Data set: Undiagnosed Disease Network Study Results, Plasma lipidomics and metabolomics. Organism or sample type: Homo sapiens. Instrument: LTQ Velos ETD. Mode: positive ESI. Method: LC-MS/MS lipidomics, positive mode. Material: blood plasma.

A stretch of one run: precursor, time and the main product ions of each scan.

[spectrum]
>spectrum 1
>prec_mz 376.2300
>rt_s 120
MZ | Int. [%]
95.127 | 4
97.059 | 11
99.057 | 40
110.986 | 8
113.068 | 8
115.082 | 9
123.127 | 7
127.113 | 4
139.085 | 5
141.138 | 4
153.131 | 5
157.057 | 53
169.041 | 7
171.150 | 5
299.204 | 11
313.211 | 4
316.188 | 4
331.235 | 4
341.219 | 46
357.252 | 5
358.344 | 20
359.164 | 100

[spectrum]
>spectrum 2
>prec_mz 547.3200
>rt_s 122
MZ | Int. [%]
280.347 | 10
303.249 | 12
343.221 | 11
359.201 | 10
363.301 | 9
374.259 | 12
402.795 | 10
405.220 | 10
415.025 | 13
417.210 | 48
427.255 | 13
433.388 | 9
443.350 | 11
447.270 | 11
449.141 | 24
459.308 | 17
471.348 | 12
473.312 | 11
487.206 | 32
489.330 | 23
494.395 | 10
503.440 | 15
511.250 | 18
512.302 | 54
515.484 | 10
528.538 | 93
529.388 | 100
530.367 | 83

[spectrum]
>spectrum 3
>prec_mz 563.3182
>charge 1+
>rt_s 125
MZ | Int. [%]
123.137 | 13
197.124 | 13
232.957 | 12
251.123 | 12
289.227 | 19
303.232 | 14
333.252 | 15
359.206 | 14
362.909 | 17
373.218 | 13
375.183 | 14
377.204 | 16
389.005 | 18
390.230 | 15
432.240 | 15
433.219 | 52
465.131 | 29
475.304 | 27
503.085 | 51
505.210 | 30
517.337 | 17
519.358 | 18
527.226 | 24
528.235 | 42
544.676 | 53
545.310 | 100
546.215 | 75
554.043 | 21

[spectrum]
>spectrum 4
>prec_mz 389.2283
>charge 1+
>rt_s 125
MZ | Int. [%]
100.126 | 57
109.101 | 63
123.081 | 100
123.117 | 66
127.075 | 69
128.935 | 57
174.060 | 56
177.128 | 64
183.062 | 77
217.116 | 57
371.217 | 73
371.265 | 79
374.181 | 56

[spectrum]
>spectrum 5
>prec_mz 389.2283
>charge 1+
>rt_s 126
MZ | Int. [%]
157.089 | 4
261.300 | 5
277.161 | 5
279.049 | 7
291.114 | 6
307.140 | 5
329.246 | 13
331.194 | 6
343.206 | 4
344.976 | 7
353.241 | 6
354.155 | 15
361.224 | 5
371.207 | 61
372.196 | 100

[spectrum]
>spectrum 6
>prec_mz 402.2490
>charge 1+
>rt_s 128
MZ | Int. [%]
137.062 | 5
195.189 | 6
197.126 | 7
205.175 | 5
213.137 | 9
217.116 | 5
255.196 | 12
271.066 | 7
273.137 | 5
283.237 | 35
284.282 | 12
287.048 | 6
301.164 | 6
303.166 | 5
315.251 | 7
326.232 | 12
328.362 | 7
329.254 | 31
343.279 | 12
345.212 | 20
357.331 | 12
358.222 | 7
361.215 | 8
367.275 | 9
368.149 | 16
384.453 | 11
385.214 | 100
386.179 | 96

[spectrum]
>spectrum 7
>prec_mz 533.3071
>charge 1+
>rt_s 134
MZ | Int. [%]
193.159 | 7
227.172 | 7
284.895 | 6
289.201 | 6
343.128 | 13
359.233 | 9
360.292 | 7
401.350 | 9
403.350 | 21
413.288 | 27
417.317 | 6
435.008 | 31
445.317 | 13
457.355 | 12
459.395 | 7
470.370 | 7
471.397 | 8
473.210 | 24
475.399 | 8
480.415 | 9
487.287 | 8
489.342 | 10
497.433 | 9
498.279 | 38
515.443 | 100
516.314 | 79
521.949 | 19
524.876 | 47

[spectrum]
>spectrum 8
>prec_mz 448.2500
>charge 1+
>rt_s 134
MZ | Int. [%]
97.131 | 6
99.060 | 8
109.075 | 6
110.980 | 5
113.044 | 5
115.049 | 6
123.038 | 9
141.104 | 5
157.042 | 7
169.059 | 11
187.101 | 5
204.125 | 5
318.162 | 14
371.274 | 7
413.253 | 23
429.237 | 4
430.282 | 28
431.240 | 100

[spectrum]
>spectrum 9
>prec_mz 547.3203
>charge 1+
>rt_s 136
MZ | Int. [%]
229.176 | 9
245.142 | 12
262.318 | 12
330.347 | 7
333.332 | 7
357.322 | 9
359.389 | 11
374.279 | 7
385.164 | 9
417.281 | 45
419.407 | 8
427.198 | 8
447.168 | 8
449.169 | 19
459.364 | 12
469.116 | 9
470.529 | 17
471.448 | 8
483.402 | 8
487.360 | 23
489.358 | 27
501.523 | 9
503.417 | 16
511.415 | 13
512.349 | 41
528.812 | 100
529.501 | 88
530.377 | 62

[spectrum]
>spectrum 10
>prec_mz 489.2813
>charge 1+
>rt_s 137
MZ | Int. [%]
123.145 | 7
269.315 | 7
285.203 | 6
313.161 | 6
327.210 | 5
357.293 | 7
359.263 | 16
368.114 | 5
369.250 | 7
385.326 | 5
391.106 | 8
401.221 | 9
412.260 | 5
413.216 | 5
425.336 | 8
429.335 | 7
431.252 | 12
443.329 | 10
444.370 | 7
445.282 | 5
453.144 | 10
454.217 | 15
457.257 | 11
470.369 | 14
471.388 | 100
472.314 | 55
478.038 | 6
480.847 | 49

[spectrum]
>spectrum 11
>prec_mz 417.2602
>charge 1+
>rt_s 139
MZ | Int. [%]
123.075 | 7
135.140 | 7
137.126 | 5
154.983 | 5
202.142 | 12
203.170 | 5
211.144 | 7
216.238 | 9
217.157 | 7
283.037 | 6
285.149 | 5
297.081 | 11
315.161 | 6
319.090 | 5
327.251 | 100
329.285 | 19
340.282 | 6
357.395 | 12
359.266 | 11
371.375 | 14
373.320 | 9
375.277 | 10
381.259 | 13
382.170 | 31
385.402 | 22
389.302 | 5
399.234 | 97
400.302 | 79

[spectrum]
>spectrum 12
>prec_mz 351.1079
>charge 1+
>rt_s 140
MZ | Int. [%]
102.134 | 62
107.867 | 52
171.119 | 100
199.800 | 56
251.120 | 61
263.131 | 89
267.889 | 55
318.343 | 59

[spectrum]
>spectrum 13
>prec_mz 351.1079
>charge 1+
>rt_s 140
MZ | Int. [%]
115.140 | 4
122.980 | 13
179.211 | 6
181.061 | 4
183.175 | 6
218.239 | 5
223.236 | 9
227.240 | 4
231.247 | 4
245.267 | 7
251.119 | 7
263.121 | 15
273.070 | 10
275.303 | 5
281.267 | 7
288.102 | 4
289.123 | 8
291.223 | 20
293.232 | 13
305.150 | 17
307.229 | 7
309.166 | 19
315.259 | 20
323.135 | 6
333.235 | 100

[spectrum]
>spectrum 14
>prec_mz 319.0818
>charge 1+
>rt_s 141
MZ | Int. [%]
157.146 | 13
158.134 | 9
163.211 | 5
177.197 | 4
185.131 | 4
203.193 | 6
241.143 | 5
242.955 | 6
256.206 | 4
259.134 | 11
261.216 | 5
273.301 | 10
277.181 | 6
283.173 | 7
284.227 | 11
291.279 | 5
301.115 | 100
302.125 | 36

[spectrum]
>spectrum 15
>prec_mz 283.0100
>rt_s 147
MZ | Int. [%]
89.044 | 62
123.053 | 5
133.045 | 85
177.115 | 100
195.133 | 17
221.175 | 13
237.206 | 8
239.118 | 18
247.183 | 5
265.182 | 44

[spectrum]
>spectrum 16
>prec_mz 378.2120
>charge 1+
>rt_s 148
MZ | Int. [%]
85.037 | 8
88.091 | 19
97.041 | 32
99.031 | 62
101.134 | 16
110.989 | 20
113.117 | 30
116.097 | 10
118.087 | 10
123.088 | 15
137.118 | 20
139.127 | 10
141.152 | 27
155.084 | 13
157.106 | 37
228.238 | 7
231.195 | 8
248.181 | 34
260.975 | 79
262.266 | 8
287.093 | 9
318.379 | 10
332.329 | 10
342.162 | 11
343.208 | 34
359.354 | 13
360.245 | 71
361.205 | 100

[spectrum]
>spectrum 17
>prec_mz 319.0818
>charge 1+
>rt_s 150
MZ | Int. [%]
112.082 | 6
141.023 | 4
151.141 | 7
157.135 | 6
179.086 | 5
183.161 | 5
187.173 | 6
188.190 | 10
192.231 | 5
209.159 | 5
217.258 | 5
231.195 | 14
237.258 | 5
241.226 | 10
243.065 | 19
257.255 | 8
259.055 | 11
261.307 | 8
273.282 | 30
275.232 | 11
276.315 | 6
277.143 | 8
283.062 | 7
287.140 | 11
301.259 | 100
302.267 | 79

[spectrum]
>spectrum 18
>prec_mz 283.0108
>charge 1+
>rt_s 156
MZ | Int. [%]
111.089 | 4
123.087 | 9
133.090 | 92
169.210 | 8
177.212 | 100
179.125 | 5
205.156 | 7
209.194 | 10
237.208 | 8
239.191 | 8
241.194 | 6
247.078 | 7
265.242 | 33

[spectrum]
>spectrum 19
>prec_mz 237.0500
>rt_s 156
MZ | Int. [%]
118.987 | 4
192.081 | 7
194.097 | 60
220.076 | 4
237.050 | 100

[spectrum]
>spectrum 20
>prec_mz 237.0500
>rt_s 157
MZ | Int. [%]
119.070 | 7
123.142 | 12
138.062 | 4
149.083 | 4
163.116 | 6
177.158 | 14
179.156 | 17
191.233 | 11
193.107 | 5
194.110 | 68
196.095 | 5
205.113 | 23
209.202 | 11
218.176 | 7
219.219 | 100

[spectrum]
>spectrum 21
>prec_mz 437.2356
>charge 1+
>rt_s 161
MZ | Int. [%]
193.134 | 3
209.068 | 6
221.164 | 3
223.061 | 4
235.231 | 4
237.268 | 4
251.218 | 6
253.209 | 3
265.124 | 3
267.170 | 8
279.222 | 5
281.130 | 3
293.235 | 3
307.157 | 10
323.214 | 8
335.225 | 4
337.260 | 5
349.210 | 12
355.176 | 9
363.297 | 3
365.178 | 3
377.178 | 16
379.221 | 6
391.164 | 5
419.141 | 19
420.286 | 5
428.664 | 3
437.229 | 100

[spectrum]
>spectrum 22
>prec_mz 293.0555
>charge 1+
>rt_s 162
MZ | Int. [%]
197.036 | 34
215.025 | 100
233.131 | 5
243.088 | 14
260.271 | 5
260.996 | 87
275.006 | 74

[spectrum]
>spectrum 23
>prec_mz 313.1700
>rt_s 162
MZ | Int. [%]
121.062 | 5
123.041 | 22
137.057 | 11
138.065 | 5
164.080 | 5
171.150 | 8
181.084 | 100
183.063 | 49
185.096 | 40
195.099 | 21
197.081 | 5
209.078 | 16
225.071 | 6
231.059 | 5
231.076 | 7
231.098 | 7
255.121 | 14
267.174 | 15
281.133 | 6
290.102 | 5

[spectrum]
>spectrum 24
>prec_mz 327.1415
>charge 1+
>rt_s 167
MZ | Int. [%]
89.074 | 37
123.109 | 9
125.033 | 4
133.039 | 100
137.140 | 9
139.102 | 5
169.040 | 5
177.057 | 52
181.101 | 19
195.045 | 12
197.017 | 20
209.151 | 5
210.933 | 8
213.098 | 6
221.092 | 34
223.169 | 7
225.175 | 11
239.127 | 26
251.097 | 14
253.050 | 32
265.121 | 6
267.145 | 9
269.153 | 8
281.102 | 26
283.115 | 19
291.244 | 5
309.158 | 53
327.138 | 12

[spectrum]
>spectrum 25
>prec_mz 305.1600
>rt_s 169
MZ | Int. [%]
185.152 | 14
203.146 | 22
213.095 | 11
217.170 | 4
231.041 | 93
245.175 | 10
247.177 | 6
249.194 | 5
259.148 | 100
261.233 | 5
263.216 | 4
273.071 | 6
287.136 | 54
288.093 | 16

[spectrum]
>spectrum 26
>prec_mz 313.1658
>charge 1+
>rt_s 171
MZ | Int. [%]
114.979 | 4
151.188 | 4
169.099 | 11
171.164 | 8
183.172 | 14
185.153 | 9
195.177 | 10
201.151 | 5
207.028 | 4
213.120 | 7
225.265 | 19
235.278 | 5
237.111 | 11
239.208 | 26
253.156 | 15
255.172 | 28
257.247 | 4
267.292 | 22
271.110 | 15
277.166 | 26
295.256 | 100

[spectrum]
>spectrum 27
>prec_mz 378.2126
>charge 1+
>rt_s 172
MZ | Int. [%]
85.092 | 14
97.101 | 37
99.070 | 48
101.105 | 15
109.073 | 13
111.102 | 17
113.017 | 27
115.063 | 32
123.111 | 31
141.110 | 25
142.189 | 10
153.122 | 11
155.195 | 15
157.136 | 44
159.202 | 12
171.141 | 11
179.218 | 9
215.096 | 12
243.268 | 10
248.171 | 18
273.089 | 11
301.161 | 13
318.154 | 21
342.087 | 10
343.208 | 35
346.226 | 12
360.193 | 62
361.174 | 100

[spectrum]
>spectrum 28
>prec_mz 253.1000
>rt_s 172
MZ | Int. [%]
180.081 | 7
208.076 | 18
210.092 | 17
236.071 | 100
253.098 | 51

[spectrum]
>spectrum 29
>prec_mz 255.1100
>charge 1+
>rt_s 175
MZ | Int. [%]
111.045 | 5
123.042 | 4
180.081 | 5
181.085 | 11
191.107 | 8
194.097 | 22
195.101 | 4
195.138 | 12
209.079 | 17
209.117 | 5
210.082 | 15
211.096 | 12
212.097 | 12
219.102 | 7
237.074 | 46
237.101 | 19
238.076 | 100
253.096 | 5

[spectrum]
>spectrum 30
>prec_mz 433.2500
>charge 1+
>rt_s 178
MZ | Int. [%]
113.065 | 7
123.150 | 5
169.078 | 5
243.162 | 4
275.274 | 4
279.299 | 4
285.154 | 4
287.329 | 7
303.275 | 7
311.105 | 9
319.358 | 5
321.205 | 5
335.066 | 4
343.327 | 4
345.160 | 16
359.344 | 5
373.131 | 22
375.302 | 9
379.223 | 5
387.202 | 9
389.198 | 8
390.933 | 8
397.227 | 10
398.213 | 15
401.268 | 7
414.503 | 18
415.268 | 100
416.220 | 89

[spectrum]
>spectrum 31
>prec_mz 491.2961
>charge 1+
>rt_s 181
MZ | Int. [%]
245.219 | 8
286.262 | 9
291.239 | 9
301.199 | 11
305.133 | 10
318.212 | 10
319.206 | 8
329.246 | 7
343.177 | 7
349.200 | 8
360.368 | 8
361.306 | 28
391.243 | 11
403.309 | 24
415.373 | 8
417.264 | 8
428.985 | 13
431.337 | 25
433.384 | 15
445.376 | 18
447.272 | 18
449.154 | 9
455.316 | 14
456.373 | 26
459.224 | 23
472.443 | 29
473.377 | 100
474.345 | 53

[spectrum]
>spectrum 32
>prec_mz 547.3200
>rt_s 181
MZ | Int. [%]
123.158 | 12
195.149 | 15
267.108 | 11
269.076 | 15
295.092 | 10
327.232 | 10
341.331 | 10
357.231 | 25
359.263 | 11
361.202 | 10
401.343 | 12
415.350 | 10
417.278 | 78
443.327 | 12
449.190 | 15
459.293 | 27
471.337 | 14
487.134 | 36
489.298 | 21
494.379 | 10
501.271 | 12
503.309 | 15
511.256 | 23
512.277 | 22
515.379 | 22
528.752 | 81
529.459 | 100
530.298 | 62

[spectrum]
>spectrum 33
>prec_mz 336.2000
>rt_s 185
MZ | Int. [%]
97.079 | 17
110.139 | 5
111.148 | 8
113.113 | 6
115.134 | 17
123.121 | 18
131.061 | 19
155.149 | 7
159.056 | 11
169.127 | 10
171.165 | 8
181.171 | 5
189.112 | 9
191.037 | 6
210.245 | 5
217.169 | 5
224.142 | 7
243.282 | 5
248.191 | 9
264.327 | 5
269.217 | 5
276.307 | 5
277.211 | 46
300.372 | 13
301.218 | 15
317.245 | 6
318.258 | 82
319.247 | 100

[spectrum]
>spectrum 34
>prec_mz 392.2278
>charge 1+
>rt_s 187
MZ | Int. [%]
99.050 | 31
101.106 | 6
109.098 | 6
111.145 | 15
113.133 | 34
123.128 | 14
125.122 | 8
127.049 | 14
149.015 | 11
157.049 | 35
166.994 | 6
169.139 | 9
171.170 | 7
262.291 | 7
280.258 | 9
304.240 | 7
315.180 | 9
329.229 | 8
332.192 | 7
333.302 | 6
334.159 | 7
337.019 | 16
341.325 | 12
356.276 | 8
357.239 | 44
373.359 | 15
374.315 | 44
375.194 | 100

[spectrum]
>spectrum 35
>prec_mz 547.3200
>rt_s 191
MZ | Int. [%]
195.078 | 6
197.171 | 9
211.139 | 7
267.200 | 6
269.163 | 6
295.168 | 7
341.209 | 7
343.212 | 10
357.096 | 21
361.293 | 6
401.142 | 8
417.228 | 55
418.234 | 7
443.217 | 7
449.145 | 8
459.247 | 13
471.291 | 8
473.336 | 9
487.287 | 12
489.264 | 25
501.322 | 5
503.003 | 8
511.536 | 6
512.325 | 16
515.302 | 18
528.563 | 35
529.380 | 100
530.311 | 43

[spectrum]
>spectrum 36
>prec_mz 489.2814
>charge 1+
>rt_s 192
MZ | Int. [%]
197.193 | 8
267.200 | 6
283.128 | 8
285.250 | 6
299.145 | 12
317.223 | 6
327.167 | 7
357.329 | 13
359.302 | 21
367.282 | 7
375.436 | 7
377.262 | 8
389.256 | 10
391.110 | 12
401.275 | 24
412.266 | 13
415.379 | 13
429.337 | 16
431.301 | 18
443.398 | 10
445.318 | 14
453.195 | 14
454.317 | 18
457.321 | 17
470.421 | 16
471.290 | 100
472.342 | 69
480.862 | 33

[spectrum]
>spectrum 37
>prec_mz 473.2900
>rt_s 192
MZ | Int. [%]
123.042 | 6
125.096 | 4
137.058 | 5
181.084 | 2
184.169 | 2
195.099 | 3
197.079 | 8
202.107 | 1
211.095 | 2
255.120 | 3
267.121 | 2
269.137 | 2
283.152 | 4
302.198 | 1
333.166 | 8
343.173 | 2
373.197 | 32
409.175 | 10
417.222 | 2
426.285 | 2
473.285 | 100

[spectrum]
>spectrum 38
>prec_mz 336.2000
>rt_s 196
MZ | Int. [%]
99.119 | 13
101.115 | 20
113.126 | 11
115.155 | 17
125.103 | 6
131.101 | 16
171.133 | 10
172.900 | 7
179.142 | 8
185.148 | 12
198.179 | 6
206.165 | 7
210.153 | 6
222.249 | 8
236.146 | 8
269.230 | 6
272.287 | 7
276.179 | 17
277.280 | 14
278.142 | 13
285.161 | 7
290.281 | 11
294.308 | 8
300.314 | 7
301.252 | 17
304.163 | 6
318.213 | 100
319.231 | 90

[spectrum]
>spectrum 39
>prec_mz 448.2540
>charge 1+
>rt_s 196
MZ | Int. [%]
97.129 | 13
99.092 | 15
109.102 | 13
111.073 | 8
113.043 | 10
115.031 | 11
123.065 | 19
125.086 | 9
127.057 | 5
137.086 | 7
139.164 | 5
141.071 | 8
156.984 | 13
165.106 | 6
169.082 | 24
187.105 | 9
204.201 | 8
229.167 | 6
243.145 | 6
301.160 | 7
318.284 | 28
371.241 | 12
381.210 | 9
397.178 | 8
412.340 | 11
413.198 | 31
430.378 | 30
431.239 | 100

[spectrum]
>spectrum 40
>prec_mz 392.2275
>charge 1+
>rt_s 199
MZ | Int. [%]
99.048 | 25
101.075 | 11
109.130 | 9
111.152 | 17
113.013 | 24
115.098 | 10
123.037 | 13
127.053 | 10
139.089 | 7
141.132 | 7
149.003 | 23
153.165 | 6
157.143 | 27
166.974 | 11
170.984 | 10
185.109 | 8
279.138 | 7
280.168 | 10
329.091 | 12
332.255 | 9
341.076 | 17
347.388 | 6
356.255 | 14
357.172 | 48
360.238 | 6
373.386 | 9
374.282 | 56
375.187 | 100

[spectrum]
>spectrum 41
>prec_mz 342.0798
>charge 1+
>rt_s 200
MZ | Int. [%]
323.097 | 6
324.172 | 100
325.191 | 29

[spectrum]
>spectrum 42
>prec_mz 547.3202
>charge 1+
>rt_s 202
MZ | Int. [%]
123.104 | 5
227.153 | 14
228.068 | 12
265.239 | 5
285.147 | 6
321.239 | 5
357.255 | 7
417.228 | 55
418.340 | 8
427.199 | 6
431.304 | 7
449.085 | 11
457.305 | 6
459.336 | 11
470.282 | 7
471.408 | 9
483.415 | 7
485.459 | 7
487.246 | 20
489.450 | 11
503.434 | 9
511.383 | 9
512.427 | 18
515.315 | 14
528.722 | 49
529.451 | 100
530.346 | 94
538.447 | 6

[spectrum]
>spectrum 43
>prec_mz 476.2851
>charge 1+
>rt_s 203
MZ | Int. [%]
123.109 | 5
157.068 | 4
347.215 | 8
363.208 | 5
377.199 | 5
400.269 | 5
403.289 | 5
417.332 | 14
419.261 | 12
431.231 | 8
441.301 | 7
442.269 | 11
458.322 | 8
459.265 | 100
460.234 | 48

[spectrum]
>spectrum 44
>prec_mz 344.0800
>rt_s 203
MZ | Int. [%]
205.034 | 1
325.073 | 10
326.067 | 25
344.078 | 100

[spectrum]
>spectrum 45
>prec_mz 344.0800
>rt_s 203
MZ | Int. [%]
243.213 | 24
244.147 | 11
256.179 | 5
281.173 | 17
282.255 | 6
288.202 | 5
299.229 | 7
300.286 | 5
309.286 | 8
325.116 | 63
326.150 | 100
327.144 | 75
327.792 | 7

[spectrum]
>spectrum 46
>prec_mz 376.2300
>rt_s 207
MZ | Int. [%]
97.009 | 13
99.100 | 36
109.100 | 5
111.131 | 7
112.982 | 7
115.145 | 9
123.024 | 7
157.024 | 53
169.145 | 7
215.165 | 5
299.094 | 11
301.196 | 5
341.074 | 55
358.417 | 16
359.159 | 100

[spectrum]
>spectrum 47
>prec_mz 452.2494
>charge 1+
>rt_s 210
MZ | Int. [%]
97.064 | 6
99.044 | 10
123.080 | 4
141.091 | 4
165.031 | 15
232.083 | 5
331.132 | 23
332.134 | 100
339.040 | 5
340.043 | 11
370.189 | 8
377.093 | 11
378.096 | 39
388.197 | 66
392.194 | 5
395.102 | 24
396.106 | 93
434.157 | 64

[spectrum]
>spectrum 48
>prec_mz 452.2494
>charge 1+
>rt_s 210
MZ | Int. [%]
97.106 | 10
99.034 | 30
111.101 | 11
113.054 | 28
115.154 | 12
123.065 | 19
127.142 | 6
157.179 | 12
321.317 | 7
322.160 | 9
331.133 | 8
361.333 | 6
363.271 | 8
387.231 | 48
388.243 | 69
391.167 | 17
392.230 | 15
393.225 | 6
394.416 | 12
395.125 | 100
396.141 | 94
405.151 | 7
416.324 | 8
417.272 | 11
418.281 | 10
433.269 | 81
434.312 | 99
435.368 | 39

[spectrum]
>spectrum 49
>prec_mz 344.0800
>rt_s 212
MZ | Int. [%]
205.034 | 1
273.059 | 3
299.038 | 2
325.073 | 10
326.067 | 25
344.079 | 100

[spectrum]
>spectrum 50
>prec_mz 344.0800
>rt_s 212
MZ | Int. [%]
166.841 | 4
169.151 | 4
243.194 | 15
244.202 | 15
255.134 | 8
267.206 | 5
281.256 | 6
299.365 | 9
309.116 | 12
325.146 | 22
326.223 | 48
327.220 | 100

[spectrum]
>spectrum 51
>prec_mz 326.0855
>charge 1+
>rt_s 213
MZ | Int. [%]
123.105 | 19
137.113 | 7
139.053 | 10
153.009 | 12
167.149 | 12
179.171 | 7
183.177 | 8
193.156 | 13
195.126 | 8
209.091 | 8
211.120 | 12
219.035 | 7
237.096 | 26
249.194 | 10
253.066 | 7
261.256 | 12
265.219 | 19
266.216 | 10
267.186 | 28
268.136 | 7
279.258 | 29
280.136 | 10
289.230 | 19
290.311 | 16
294.226 | 7
307.232 | 100
308.172 | 87
309.097 | 18
